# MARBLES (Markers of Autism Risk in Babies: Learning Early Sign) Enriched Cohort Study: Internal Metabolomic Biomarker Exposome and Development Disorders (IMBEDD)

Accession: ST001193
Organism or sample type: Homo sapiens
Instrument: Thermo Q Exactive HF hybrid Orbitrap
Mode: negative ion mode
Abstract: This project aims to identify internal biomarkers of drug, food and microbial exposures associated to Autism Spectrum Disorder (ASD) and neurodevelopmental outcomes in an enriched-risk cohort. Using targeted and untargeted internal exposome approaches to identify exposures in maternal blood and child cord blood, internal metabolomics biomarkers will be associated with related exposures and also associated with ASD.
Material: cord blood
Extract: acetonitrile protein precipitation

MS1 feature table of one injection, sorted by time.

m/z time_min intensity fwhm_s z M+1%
117.279 0.02 4.4e4 1 - -
247.083 0.03 1.5e4 3 - -
160.842 0.03 1.0e4 3 - -
117.279 0.03 8.7e4 3 - -
117.301 0.03 3.6e4 2 - -
154.062 0.03 1.1e4 2 - -
240.911 0.04 3.9e4 5 - -
224.564 0.04 1.3e4 1 - -
162.839 0.04 1.1e4 2 - -
112.052 0.04 9.4e3 2 - -
127.113 0.04 4.7e3 2 - -
142.990 0.04 5.7e4 2 - -
190.929 0.04 2.8e4 4 - -
254.926 0.04 8.7e3 2 - -
999.833 0.04 6.5e3 3 - -
196.968 0.04 4.9e3 2 - -
117.300 0.05 3.7e4 2 - -
145.098 0.05 5.2e3 6 - -
181.977 0.05 5.0e3 2 - -
250.145 0.05 4.2e3 2 - -
117.258 0.05 3.1e4 2 - -
221.118 0.05 1.4e5 4 1 12
117.280 0.05 9.9e4 2 - -
117.283 0.05 2.8e4 2 - -
241.181 0.05 5.0e3 2 - -
142.990 0.06 6.6e4 1 - -
117.302 0.06 3.6e4 2 - -
289.106 0.06 1.6e4 4 - -
317.106 0.06 1.0e4 3 - -
257.140 0.06 9.6e3 2 - -
424.895 0.06 4.9e3 5 - -
213.056 0.06 3.8e3 2 - -
267.124 0.06 2.8e4 4 - -
91.031 0.06 8.2e3 3 - -
117.259 0.07 3.1e4 2 - -
91.009 0.07 1.2e4 6 - -
176.949 0.07 8.6e3 3 - -
150.963 0.07 5.5e3 3 - -
287.223 0.07 5.3e3 1 - -
156.067 0.07 4.3e3 2 - -
117.277 0.08 6.5e4 1 - -
100.946 0.08 4.1e4 20 - -
117.238 0.08 1.3e4 2 - -
184.916 0.08 9.0e3 7 - -
117.278 0.08 8.3e4 2 - -
128.045 0.08 3.0e4 4 - -
117.298 0.08 1.8e4 2 - -
215.093 0.08 8.8e3 2 - -
219.967 0.08 8.2e3 3 - -
208.495 0.08 4.1e3 5 - -
157.012 0.09 1.1e5 24 - -
117.260 0.09 2.0e4 4 - -
311.902 0.09 2.0e4 12 - -
181.072 0.09 8.4e3 2 - -
234.932 0.09 4.2e3 1 - -
469.105 0.09 1.9e4 2 - -
98.967 0.09 1.8e4 2 - -
227.041 0.09 9.6e3 5 - -
462.973 0.09 9.1e3 3 - -
222.927 0.09 8.7e3 1 - -
240.871 0.09 8.1e3 3 - -
221.067 0.09 4.7e3 3 - -
173.958 0.09 1.2e5 1 - -
117.257 0.09 3.5e4 2 - -
245.067 0.09 1.3e4 2 - -
286.065 0.09 4.8e3 3 - -
117.280 0.10 8.5e4 2 - -
117.300 0.10 4.0e4 2 - -
348.999 0.10 1.7e4 1 - -
227.165 0.10 7.0e3 3 - -
181.087 0.10 5.1e3 1 - -
135.973 0.10 3.8e3 3 - -
154.947 0.10 1.1e5 4 - -
117.275 0.10 3.4e4 2 - -
206.994 0.10 1.2e4 2 - -
94.986 0.10 8.8e3 5 - -
102.020 0.10 8.6e3 2 - -
172.972 0.10 5.0e3 4 - -
167.072 0.11 9.4e3 4 - -
117.277 0.11 1.0e5 1 - -
117.257 0.11 3.1e4 2 - -
301.912 0.11 1.3e4 2 - -
292.003 0.11 9.7e3 5 - -
448.846 0.11 9.6e3 3 - -
197.043 0.11 5.1e3 3 - -
299.223 0.11 4.4e3 3 - -
98.949 0.12 1.2e5 21 - -
117.298 0.12 4.3e4 2 - -
371.869 0.12 1.1e4 1 - -
160.893 0.12 5.2e3 4 - -
231.087 0.12 5.2e3 3 - -
338.923 0.12 5.1e3 9 - -
173.958 0.12 1.3e5 3 - -
117.278 0.12 1.0e5 1 - -
164.965 0.12 1.5e4 2 - -
201.041 0.12 1.2e4 3 - -
264.916 0.12 5.6e3 1 - -
114.056 0.12 5.6e3 5 - -
139.040 0.12 4.5e3 4 - -
103.021 0.12 3.3e3 2 - -
152.978 0.13 1.2e5 3 - -
218.950 0.13 7.9e4 4 - -
302.920 0.13 1.8e4 7 - -
287.223 0.13 9.5e3 2 - -
239.090 0.13 8.0e3 2 - -
221.082 0.13 4.6e3 2 - -
117.280 0.13 7.5e4 1 - -
117.300 0.13 4.4e4 2 - -
89.019 0.13 3.4e4 2 - -
117.281 0.13 1.7e4 1 - -
214.940 0.13 1.1e4 6 - -
300.967 0.13 9.5e3 5 - -
234.981 0.13 5.3e3 1 - -
245.176 0.13 1.0e4 6 - -
156.111 0.13 1.0e4 4 - -
173.107 0.13 1.0e4 2 - -
255.066 0.13 8.6e3 6 - -
172.943 0.13 7.8e3 3 - -
231.051 0.14 1.2e4 3 - -
220.927 0.14 1.0e4 4 - -
133.014 0.14 8.6e3 7 - -
116.905 0.14 6.8e3 9 - -
198.052 0.14 5.1e3 9 - -
340.909 0.14 4.5e3 3 - -
142.990 0.14 5.4e4 2 - -
287.950 0.14 7.1e3 3 - -
436.887 0.14 4.8e3 2 - -
117.299 0.15 3.7e4 1 - -
168.981 0.15 5.4e3 4 - -
227.165 0.15 5.3e3 3 - -
173.107 0.15 5.1e3 2 - -
200.924 0.15 5.1e3 4 - -
290.914 0.15 4.8e3 3 - -
315.218 0.15 4.1e3 2 - -
117.236 0.15 1.5e4 2 - -
99.009 0.15 1.2e4 3 - -
94.986 0.15 1.1e4 2 - -
212.929 0.15 9.8e3 4 - -
206.994 0.15 9.5e3 7 - -
165.092 0.15 9.3e3 3 - -
298.938 0.15 8.9e3 2 - -
181.072 0.15 8.8e3 3 - -
241.181 0.15 4.9e3 3 - -
117.300 0.16 2.8e4 2 - -
446.877 0.16 1.4e4 6 - -
232.966 0.16 1.3e4 3 - -
233.078 0.16 1.0e4 3 - -
254.907 0.16 8.3e3 2 - -
173.958 0.16 1.4e5 2 - -
117.257 0.16 3.3e4 3 - -
336.894 0.16 1.6e4 2 - -
201.077 0.16 1.1e4 3 - -
167.072 0.16 4.4e3 2 - -
163.007 0.16 4.0e3 2 - -
129.092 0.16 1.5e4 1 - -
112.993 0.16 1.3e4 2 - -
208.083 0.16 1.1e4 1 - -
353.996 0.16 4.9e3 7 - -
196.143 0.16 4.1e3 2 - -
117.277 0.17 1.1e5 2 - -
117.297 0.17 2.9e4 1 - -
469.102 0.17 1.9e4 2 - -
172.916 0.17 1.9e4 12 - -
172.960 0.17 1.6e4 2 - -
173.007 0.17 1.4e4 4 - -
294.904 0.17 1.3e4 3 - -
247.083 0.17 1.2e4 2 - -
316.948 0.17 1.1e4 1 - -
289.909 0.17 1.1e4 5 - -
196.968 0.17 5.5e3 2 - -
190.955 0.17 1.0e5 4 - -
211.056 0.17 1.5e4 2 - -
257.974 0.17 1.4e4 3 - -
368.892 0.17 9.7e3 4 - -
163.040 0.17 9.4e3 3 - -
99.045 0.17 5.9e3 3 - -
193.035 0.18 1.0e4 2 - -
438.857 0.18 8.9e3 6 - -
112.052 0.18 8.7e3 4 - -
166.937 0.18 8.6e3 3 - -
302.909 0.18 5.1e3 2 - -
462.973 0.18 4.9e3 3 - -
210.938 0.18 4.3e3 2 - -
117.275 0.18 4.0e4 2 - -
117.298 0.18 3.5e4 2 - -
181.051 0.18 9.6e3 4 - -
144.947 0.18 5.2e3 3 - -
206.950 0.19 2.1e4 10 - -
129.976 0.19 1.5e4 3 - -
420.846 0.19 1.4e4 1 - -
160.893 0.19 1.1e4 2 - -
271.228 0.19 9.2e3 1 - -
287.950 0.19 5.9e3 5 - -
208.492 0.19 5.5e3 4 - -
165.056 0.19 5.3e3 6 - -
181.087 0.19 4.8e3 3 - -
234.981 0.19 4.5e3 3 - -
117.277 0.19 8.6e4 1 - -
141.017 0.19 8.3e4 1 - -
167.932 0.19 1.5e4 3 - -
101.061 0.19 1.0e4 2 - -
301.912 0.19 9.9e3 2 - -
219.024 0.19 5.5e3 8 - -
184.073 0.19 5.2e3 3 - -
167.072 0.19 5.0e3 3 - -
250.145 0.19 4.7e3 3 - -
173.107 0.19 4.6e3 2 - -
163.972 0.19 4.3e3 2 - -
132.954 0.20 4.5e4 2 - -
352.897 0.20 9.1e3 6 - -
118.932 0.20 4.5e3 1 - -
264.916 0.20 4.2e3 2 - -
117.279 0.20 1.1e5 1 - -
141.018 0.20 8.1e4 15 - -
117.299 0.20 3.7e4 4 - -
89.030 0.20 3.2e4 3 - -
140.997 0.20 3.2e4 3 - -
117.258 0.20 3.1e4 3 - -
164.965 0.20 1.9e4 3 - -
91.009 0.20 1.3e4 3 - -
135.973 0.20 9.5e3 6 - -
342.894 0.20 5.2e3 3 - -
336.894 0.20 1.7e4 3 - -
346.918 0.20 1.7e4 8 - -
94.986 0.20 1.3e4 3 - -
159.030 0.20 9.9e3 5 - -
122.947 0.20 8.7e3 2 - -
114.056 0.20 5.0e3 3 - -
292.891 0.21 1.9e4 1 - -
146.046 0.21 9.3e3 6 - -
244.971 0.21 5.7e3 4 - -
117.280 0.21 1.1e5 2 - -
117.302 0.21 3.9e4 1 - -
194.940 0.21 3.9e4 6 - -
469.112 0.21 1.9e4 1 - -
286.997 0.21 1.3e4 2 - -
156.999 0.21 1.1e4 3 - -
245.067 0.21 9.3e3 4 - -
103.022 0.21 9.1e3 6 - -
203.056 0.21 8.8e3 6 - -
156.001 0.22 2.0e4 6 - -
225.062 0.22 1.5e4 7 - -
98.967 0.22 1.4e4 3 - -
620.160 0.22 3.2e3 2 - -
117.300 0.22 4.6e4 2 - -
142.910 0.22 1.1e4 4 - -
280.236 0.22 1.0e4 2 - -
352.863 0.22 9.7e3 4 - -
120.949 0.22 9.3e3 3 - -
218.950 0.23 8.1e4 8 - -
256.927 0.23 5.5e4 15 - -
422.854 0.23 1.2e4 2 - -
133.014 0.23 9.3e3 3 - -
272.901 0.23 8.7e3 1 - -
112.052 0.23 8.6e3 1 - -
212.068 0.23 5.5e3 2 - -
271.228 0.23 5.5e3 2 - -
152.978 0.23 1.4e5 11 - -
246.898 0.23 1.9e4 3 - -
254.961 0.23 1.3e4 3 - -
129.019 0.23 5.7e3 3 - -
213.150 0.23 1.7e4 9 - -
300.904 0.23 1.4e4 4 - -
220.927 0.23 1.2e4 3 - -
222.927 0.23 1.1e4 10 - -
172.943 0.23 9.4e3 7 - -
240.871 0.23 9.3e3 8 - -
231.088 0.23 8.8e3 3 - -
269.249 0.23 5.3e3 2 - -
117.278 0.24 1.2e5 2 - -
132.954 0.24 4.8e4 2 - -
182.989 0.24 1.2e4 2 - -
448.847 0.24 8.9e3 2 - -
110.025 0.24 8.5e3 1 - -
214.940 0.24 8.2e3 3 - -
300.967 0.24 5.4e3 3 - -
228.911 0.24 5.2e3 2 - -
215.129 0.24 4.1e3 4 - -
177.092 0.24 4.1e3 2 - -
230.917 0.24 1.3e4 4 - -
156.111 0.24 1.2e4 3 - -
164.972 0.24 1.1e4 3 - -
163.061 0.24 5.4e3 3 - -
273.883 0.24 4.0e3 2 - -
171.117 0.24 3.9e3 3 - -
379.889 0.24 3.9e3 2 - -
194.940 0.25 4.4e4 1 - -
117.258 0.25 4.0e4 3 - -
204.971 0.25 1.0e4 4 - -
250.145 0.25 8.7e3 1 - -
288.948 0.25 8.4e3 4 - -
322.949 0.25 5.6e3 1 - -
227.129 0.25 5.2e3 2 - -
134.973 0.25 1.4e5 7 - -
117.301 0.25 2.0e4 3 - -
227.041 0.25 1.3e4 6 - -
165.092 0.25 5.9e3 2 - -
172.073 0.25 4.7e3 2 - -
242.985 0.25 4.5e3 4 - -
184.950 0.26 5.0e4 14 - -
162.960 0.26 3.5e4 14 - -
140.997 0.26 3.1e4 3 - -
182.923 0.26 1.3e4 5 - -
206.929 0.26 1.2e4 4 - -
91.009 0.26 1.2e4 2 - -
301.912 0.26 1.0e4 4 - -
186.122 0.26 9.6e3 5 - -
126.905 0.26 9.5e3 2 - -
160.893 0.26 8.6e3 2 - -
181.977 0.26 8.3e3 2 - -
219.023 0.26 4.9e3 2 - -
168.973 0.26 1.9e4 6 - -
211.931 0.26 1.1e4 2 - -
262.990 0.26 1.1e4 2 - -
254.907 0.26 1.0e4 3 - -
212.929 0.26 9.8e3 3 - -
141.092 0.26 9.0e3 3 - -
286.065 0.26 4.0e3 2 - -
190.955 0.27 1.0e5 4 - -
228.932 0.27 3.6e4 13 - -
176.984 0.27 2.8e4 10 - -
156.955 0.27 2.5e4 11 - -
174.962 0.27 2.5e4 16 - -
296.919 0.27 2.1e4 6 - -
294.904 0.27 1.6e4 2 - -
322.894 0.27 1.5e4 2 - -
150.942 0.27 1.4e4 2 - -
313.931 0.27 1.2e4 4 - -
156.005 0.27 9.2e3 4 - -
315.254 0.27 9.1e3 3 - -
154.062 0.27 4.9e3 3 - -
117.257 0.27 3.7e4 3 - -
293.176 0.27 3.3e4 6 1 31
100.986 0.27 2.7e4 13 - -
220.968 0.27 1.4e4 2 - -
276.922 0.27 1.1e4 2 - -
117.248 0.27 9.4e3 3 - -
163.007 0.27 5.1e3 6 - -
163.968 0.27 2.9e4 13 - -
214.029 0.27 1.4e4 3 - -
234.932 0.27 1.3e4 4 - -
200.945 0.27 1.3e4 1 - -
541.334 0.27 1.3e4 3 - -
377.005 0.27 8.7e3 5 - -
99.045 0.27 5.8e3 3 - -
157.989 0.27 4.6e3 2 - -
154.947 0.28 1.3e5 11 - -
174.955 0.28 8.8e4 14 - -
117.256 0.28 3.7e4 1 - -
170.944 0.28 1.6e4 8 - -
185.076 0.28 1.6e4 2 - -
140.913 0.28 1.4e4 3 - -
344.876 0.28 1.1e4 1 - -
200.924 0.28 1.0e4 2 - -
193.036 0.28 5.8e3 1 - -
302.925 0.28 5.2e3 2 - -
96.970 0.28 1.8e5 2 - -
173.958 0.28 1.6e5 7 - -
117.276 0.28 7.3e4 1 - -
142.990 0.28 6.6e4 4 - -
188.940 0.28 4.3e4 13 - -
117.297 0.28 4.1e4 2 - -
469.100 0.28 2.2e4 1 - -
268.901 0.28 1.4e4 2 - -
566.347 0.28 1.2e4 2 - -
147.030 0.28 9.6e3 3 - -
135.973 0.28 5.6e3 2 - -
334.897 0.29 4.5e4 6 - -
188.898 0.29 2.8e4 3 - -
173.001 0.29 2.1e4 5 - -
190.895 0.29 1.7e4 2 - -
166.994 0.29 1.6e4 1 - -
155.947 0.29 1.6e4 2 - -
257.919 0.29 1.4e4 2 - -
196.968 0.29 1.1e4 6 - -
137.036 0.29 1.1e4 2 - -
207.379 0.29 9.8e3 4 - -
279.930 0.29 9.1e3 3 - -
420.846 0.29 1.1e4 1 - -
568.363 0.29 1.1e4 2 - -
287.950 0.29 9.9e3 1 - -
195.051 0.29 6.6e3 6 - -
468.859 0.29 5.5e3 4 - -
180.973 0.30 1.6e5 14 - -
258.916 0.30 3.7e4 7 - -
247.078 0.30 1.1e4 2 - -
256.919 0.30 9.5e4 13 - -
89.030 0.30 3.3e4 3 - -
233.057 0.30 1.5e4 4 - -
187.134 0.30 1.4e4 2 - -
264.899 0.30 1.3e4 2 - -
144.075 0.30 6.5e3 3 - -
140.997 0.30 3.2e4 3 - -
117.276 0.30 2.9e4 2 - -
106.041 0.30 2.4e4 1 - -
224.906 0.30 1.3e4 1 - -
333.058 0.30 1.2e4 1 - -
142.990 0.31 8.3e4 7 - -
132.954 0.31 6.3e4 6 - -
292.907 0.31 3.9e4 6 - -
